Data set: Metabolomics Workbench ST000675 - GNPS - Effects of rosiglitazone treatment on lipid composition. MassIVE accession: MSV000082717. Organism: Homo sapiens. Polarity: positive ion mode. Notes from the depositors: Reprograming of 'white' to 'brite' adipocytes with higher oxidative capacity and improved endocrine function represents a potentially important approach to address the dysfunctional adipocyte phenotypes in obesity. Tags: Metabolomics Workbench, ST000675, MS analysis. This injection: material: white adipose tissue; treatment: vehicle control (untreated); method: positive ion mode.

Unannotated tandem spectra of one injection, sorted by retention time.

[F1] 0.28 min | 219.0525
strong (>30%): 98.9723
medium (5-30%): 159.0279 158.9906

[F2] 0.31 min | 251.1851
strong (>30%): 149.0232 177.0533
medium (5-30%): 209.1828 233.1255 124.0916 166.1320 113.9511 205.0855 214.9539 167.1389 168.1121 98.9861 223.1536 208.1825 190.8387 149.0489 128.9542 121.0235 205.0795
weak (<5%): 149.0670 125.0944

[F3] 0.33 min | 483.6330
strong (>30%): 477.9378 472.2650 133.0806 457.2446 478.2765 371.2168 415.2410 239.1420
medium (5-30%): 327.1941 89.0577 199.0915 177.1086 87.0402 195.1150 243.1270 283.1715 221.1321 331.1579 300.1916 466.2631 459.2556 217.1010 375.1837 287.1428 137.0548 474.7692 432.2720 175.0887
weak (<5%): 151.0890 73.0282 474.7846

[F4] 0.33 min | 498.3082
strong (>30%): 498.3127 486.9586 481.2863
medium (5-30%): 133.0862 177.1124 89.0589 327.2076 487.2956 492.9700 221.1380 459.2761 415.2497 287.1498 195.1225 371.2278 331.1812 239.1472 155.0691
weak (<5%): 371.2111 283.1711 476.3073 397.2478 87.0458 199.0997 283.1910 177.0456 375.1941 111.0457 151.1047 307.1829 239.1588 487.2749 463.2736 448.2657 419.2194

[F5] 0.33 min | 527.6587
strong (>30%): 527.6633 521.9850 516.3082
medium (5-30%): 133.0862 177.1097 371.2303 522.3204 243.1277 327.1998 510.9870 89.0626 283.1721 501.2928 459.2693 503.3052 476.2929
weak (<5%): 375.2043 518.8034 501.2841 432.2701 397.2478 175.0971 239.1610 415.2395 87.0434 157.0850 243.1570 522.0178 221.1425 111.0451 195.1193 239.1489

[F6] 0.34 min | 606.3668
strong (>30%): 606.3694 597.8569
medium (5-30%): 589.3468 133.0874 177.1099
weak (<5%): 89.0603 283.1748 243.1155 567.3346 239.1473 371.2316 545.3059

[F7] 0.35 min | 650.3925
strong (>30%): 650.3969 641.8819
medium (5-30%): 633.3704 327.2050
weak (<5%): 133.0863 283.1763 648.2535 177.1130 239.1466 648.2212 89.0621 331.1702 611.3516 419.2245 287.1446 644.3891

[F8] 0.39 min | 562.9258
strong (>30%): 300.9435 464.7866 218.9432 562.9188 554.3246 545.8268 136.9391
medium (5-30%): 553.8407 406.9659 133.0863 292.8787 234.9219 316.9236 308.8673 284.9728 202.9647 177.1084 545.8004 464.9429 284.8167

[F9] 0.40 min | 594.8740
strong (>30%): 586.3132 316.9186 496.8928
medium (5-30%): 541.2563 136.9423 409.1847 294.8711 218.9425
weak (<5%): 89.0553

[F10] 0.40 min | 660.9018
strong (>30%): 652.3470
medium (5-30%): 651.7889 634.3519 563.2252 541.2719 453.2032 630.3166 409.1818 321.1247 300.9380 133.0876 89.0613
weak (<5%): 136.9396

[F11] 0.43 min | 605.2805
strong (>30%): 605.2891
medium (5-30%): 319.1032

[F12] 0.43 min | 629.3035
strong (>30%): 629.3023
medium (5-30%): 611.8497 620.3611 133.0855 176.8779
weak (<5%): 89.0645
